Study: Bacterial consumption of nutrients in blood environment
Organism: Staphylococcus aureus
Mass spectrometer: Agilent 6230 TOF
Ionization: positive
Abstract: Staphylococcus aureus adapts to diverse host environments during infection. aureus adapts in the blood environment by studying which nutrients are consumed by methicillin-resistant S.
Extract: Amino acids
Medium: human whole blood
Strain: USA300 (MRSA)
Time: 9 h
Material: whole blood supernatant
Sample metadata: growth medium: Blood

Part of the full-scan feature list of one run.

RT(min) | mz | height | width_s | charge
13.28 | 265.176 | 1.0e4 | 10 | -
13.28 | 263.182 | 7.4e3 | 9 | -
13.28 | 150.022 | 6.9e3 | 12 | -
13.28 | 381.216 | 6.9e3 | 45 | -
13.30 | 203.102 | 9.5e3 | 10 | -
13.30 | 188.195 | 8.8e3 | 17 | -
13.30 | 170.079 | 8.6e3 | 7 | -
13.31 | 213.101 | 9.7e3 | 8 | -
13.31 | 153.073 | 8.1e3 | 24 | -
13.31 | 104.058 | 6.9e3 | 8 | -
13.31 | 300.212 | 6.7e3 | 7 | -
13.33 | 195.158 | 1.4e4 | 14 | -
13.33 | 238.115 | 9.5e3 | 33 | -
13.33 | 159.010 | 7.8e3 | 6 | -
13.33 | 297.306 | 6.7e3 | 5 | -
13.34 | 115.081 | 1.0e4 | 29 | -
13.34 | 292.255 | 7.5e3 | 15 | -
13.36 | 245.237 | 3.3e4 | 11 | 1
13.36 | 148.656 | 1.7e4 | 10 | -
13.36 | 285.097 | 1.1e4 | 15 | -
13.36 | 192.059 | 9.4e3 | 25 | -
13.36 | 172.088 | 7.2e3 | 11 | -
13.38 | 296.309 | 2.7e4 | 11 | -
13.38 | 222.109 | 1.1e4 | 15 | -
13.39 | 127.031 | 2.7e4 | 8 | -
13.39 | 271.107 | 1.7e4 | 48 | -
13.39 | 369.250 | 1.3e4 | 13 | -
13.39 | 276.078 | 6.8e3 | 7 | -
13.41 | 127.068 | 2.5e4 | 8 | -
13.41 | 232.107 | 9.1e3 | 22 | -
13.41 | 273.085 | 6.8e3 | 7 | -
13.43 | 106.951 | 1.1e4 | 296 | -
13.43 | 257.131 | 1.1e4 | 132 | -
13.43 | 203.100 | 9.0e3 | 28 | -
13.44 | 213.104 | 9.6e3 | 5 | -
13.44 | 188.199 | 7.3e3 | 12 | -
13.46 | 249.104 | 1.2e4 | 17 | -
13.46 | 158.080 | 7.8e3 | 11 | -
13.49 | 189.060 | 8.5e3 | 21 | -
13.49 | 142.081 | 7.2e3 | 18 | -
13.51 | 309.140 | 1.0e4 | 42 | -
13.51 | 288.114 | 8.0e3 | 26 | -
13.51 | 191.064 | 7.6e3 | 37 | -
13.51 | 291.104 | 7.0e3 | 10 | -
13.51 | 219.060 | 6.8e3 | 41 | -
13.53 | 287.092 | 1.0e4 | 35 | -
13.53 | 403.231 | 9.4e3 | 8 | -
13.53 | 262.098 | 8.9e3 | 6 | -
13.53 | 310.058 | 8.4e3 | 19 | -
13.53 | 520.341 | 7.4e3 | 12 | -
13.53 | 279.214 | 6.9e3 | 27 | -
13.53 | 339.182 | 6.6e3 | 16 | -
13.54 | 279.134 | 1.3e4 | 19 | -
13.54 | 281.152 | 9.9e3 | 27 | -
13.54 | 296.166 | 6.8e3 | 9 | -
13.54 | 315.025 | 6.7e3 | 15 | -
13.56 | 293.142 | 1.9e4 | 37 | -
13.56 | 254.112 | 9.1e3 | 11 | -
13.56 | 172.089 | 6.9e3 | 7 | -
13.58 | 246.065 | 1.6e4 | 15 | -
13.58 | 285.100 | 1.1e4 | 30 | -
13.58 | 233.084 | 1.1e4 | 9 | -
13.58 | 451.304 | 7.3e3 | 16 | -
13.59 | 246.125 | 9.1e3 | 7 | -
13.59 | 213.146 | 8.5e3 | 19 | -
13.59 | 399.249 | 7.9e3 | 13 | -
13.59 | 536.976 | 7.5e3 | 10 | 3
13.61 | 235.118 | 1.4e4 | 6 | -
13.61 | 277.002 | 6.7e3 | 13 | -
13.63 | 249.108 | 1.3e4 | 19 | -
13.63 | 429.266 | 8.2e3 | 12 | -
13.63 | 147.017 | 7.5e3 | 5 | -
13.63 | 199.129 | 7.5e3 | 5 | -
13.63 | 104.060 | 7.0e3 | 35 | -
13.64 | 182.113 | 2.1e4 | 41 | -
13.64 | 251.121 | 2.0e4 | 150 | -
13.64 | 205.062 | 1.5e4 | 127 | -
13.64 | 285.095 | 9.8e3 | 7 | -
13.64 | 263.177 | 8.9e3 | 10 | -
13.64 | 307.139 | 8.2e3 | 5 | -
13.66 | 149.666 | 8.6e3 | 11 | -
13.66 | 413.228 | 8.2e3 | 213 | -
13.66 | 297.153 | 8.1e3 | 14 | -
13.68 | 194.161 | 2.1e4 | 21 | -
13.68 | 276.080 | 6.9e3 | 21 | -
13.69 | 223.091 | 1.6e4 | 7 | -
13.69 | 285.279 | 7.0e3 | 12 | -
13.69 | 113.044 | 7.0e3 | 4 | -
13.71 | 262.098 | 1.0e4 | 13 | -
13.71 | 307.132 | 9.8e3 | 9 | -
13.71 | 238.113 | 9.4e3 | 13 | -
13.71 | 200.037 | 8.5e3 | 6 | -
13.71 | 230.173 | 7.0e3 | 37 | -
13.73 | 335.300 | 9.7e3 | 12 | -
13.73 | 305.125 | 7.9e3 | 23 | -
13.73 | 199.133 | 7.6e3 | 7 | -
13.74 | 203.061 | 1.4e4 | 9 | -
13.74 | 76.037 | 1.4e4 | 40 | -
13.76 | 280.189 | 8.3e3 | 7 | -
13.76 | 336.298 | 6.7e3 | 12 | -
13.78 | 246.068 | 1.5e4 | 40 | -
13.78 | 248.092 | 1.3e4 | 62 | -
13.79 | 223.095 | 1.7e4 | 21 | -
13.79 | 175.027 | 1.4e4 | 90 | -
13.79 | 279.136 | 1.2e4 | 7 | -
13.79 | 213.144 | 8.3e3 | 19 | -
13.79 | 153.073 | 7.9e3 | 15 | -
13.81 | 293.149 | 1.8e4 | 13 | -
13.83 | 236.102 | 1.1e4 | 9 | -
13.84 | 144.117 | 1.2e4 | 22 | -
13.86 | 216.072 | 8.9e3 | 8 | -
13.86 | 200.031 | 8.8e3 | 9 | -
13.86 | 280.182 | 8.3e3 | 10 | -
13.86 | 188.059 | 7.6e3 | 50 | -
13.86 | 445.296 | 7.2e3 | 15 | -
13.88 | 303.093 | 9.3e3 | 42 | -
13.88 | 147.980 | 8.0e3 | 290 | -
13.89 | 263.173 | 9.0e3 | 24 | -
13.89 | 292.209 | 7.0e3 | 6 | -
13.91 | 295.207 | 1.8e4 | 135 | -
13.91 | 232.106 | 8.8e3 | 42 | -
13.93 | 223.092 | 1.5e4 | 8 | -
13.93 | 170.077 | 1.0e4 | 35 | -
13.93 | 268.251 | 9.6e3 | 21 | -
13.93 | 142.080 | 8.3e3 | 30 | -
13.93 | 279.212 | 7.3e3 | 21 | -
13.94 | 266.147 | 8.7e3 | 10 | -
13.96 | 236.089 | 1.1e4 | 11 | -
13.96 | 327.113 | 8.6e3 | 17 | -
13.96 | 179.541 | 7.5e3 | 58 | -
13.98 | 84.995 | 1.2e4 | 67 | -
13.98 | 281.249 | 8.6e3 | 26 | -
13.99 | 254.236 | 2.0e4 | 17 | -
14.01 | 159.000 | 8.6e3 | 17 | -
14.03 | 271.106 | 1.5e4 | 11 | -
14.03 | 246.124 | 9.3e3 | 21 | -
14.03 | 189.061 | 7.9e3 | 36 | -
14.04 | 175.025 | 1.4e4 | 9 | -
14.04 | 383.155 | 8.6e3 | 14 | -
14.04 | 272.093 | 7.5e3 | 39 | -
14.06 | 263.169 | 1.0e4 | 5 | -
14.06 | 327.122 | 9.9e3 | 9 | -
14.06 | 203.100 | 8.1e3 | 21 | -
14.09 | 251.118 | 1.7e4 | 10 | -
14.09 | 281.154 | 9.7e3 | 17 | -
14.11 | 215.118 | 1.9e4 | 14 | -
14.11 | 252.021 | 1.0e4 | 75 | -
14.13 | 113.048 | 8.3e3 | 43 | -
14.13 | 280.177 | 8.1e3 | 9 | -
14.14 | 293.145 | 2.0e4 | 16 | -
14.14 | 223.099 | 1.6e4 | 6 | -
14.14 | 112.556 | 1.1e4 | 14 | -
14.18 | 213.103 | 1.1e4 | 86 | -
14.18 | 225.208 | 9.8e3 | 20 | -
14.18 | 279.212 | 7.2e3 | 31 | -
14.18 | 293.044 | 6.9e3 | 7 | -
14.19 | 151.626 | 1.9e4 | 23 | -
14.19 | 249.107 | 1.4e4 | 48 | -
14.19 | 247.191 | 1.0e4 | 30 | -
14.19 | 315.030 | 8.4e3 | 14 | -
14.19 | 276.081 | 8.1e3 | 15 | -
14.19 | 199.133 | 7.2e3 | 18 | -
14.21 | 311.152 | 1.8e4 | 160 | -
14.21 | 171.091 | 1.5e4 | 89 | -
14.21 | 285.103 | 1.1e4 | 14 | -
14.21 | 216.075 | 8.7e3 | 12 | -
14.21 | 327.075 | 8.7e3 | 11 | -
14.21 | 249.186 | 8.2e3 | 10 | -
14.23 | 322.185 | 1.8e4 | 10 | -
14.23 | 287.096 | 8.5e3 | 11 | -
14.24 | 266.147 | 9.7e3 | 12 | -
14.24 | 287.092 | 9.0e3 | 37 | -
14.24 | 297.160 | 7.4e3 | 10 | -
14.26 | 279.145 | 1.3e4 | 20 | -
14.26 | 213.103 | 1.1e4 | 49 | -
14.26 | 270.115 | 1.1e4 | 11 | -
14.26 | 297.280 | 9.5e3 | 23 | -
14.26 | 263.173 | 9.4e3 | 15 | -
14.28 | 200.032 | 9.3e3 | 24 | -
14.28 | 323.175 | 8.5e3 | 9 | -
14.28 | 188.059 | 8.2e3 | 51 | -
14.29 | 236.089 | 1.1e4 | 13 | -
14.29 | 193.155 | 7.2e3 | 53 | -
14.31 | 192.076 | 8.6e3 | 7 | -
14.31 | 291.108 | 7.1e3 | 8 | -
14.38 | 127.047 | 2.9e4 | 68 | -
14.38 | 263.093 | 1.2e4 | 6 | -
14.38 | 281.154 | 9.7e3 | 11 | -
14.38 | 203.095 | 6.7e3 | 10 | -
14.39 | 265.177 | 1.1e4 | 56 | -
14.39 | 262.097 | 9.4e3 | 74 | -
14.41 | 279.151 | 1.4e4 | 9 | -
14.41 | 251.176 | 8.1e3 | 60 | -
14.41 | 296.165 | 7.0e3 | 10 | -
14.43 | 142.078 | 7.5e3 | 15 | -
14.44 | 76.037 | 1.5e4 | 44 | -
14.44 | 351.183 | 8.5e3 | 57 | -
14.44 | 86.094 | 6.8e3 | 456 | -
14.48 | 172.030 | 1.1e4 | 88 | -
14.48 | 297.162 | 7.8e3 | 6 | -
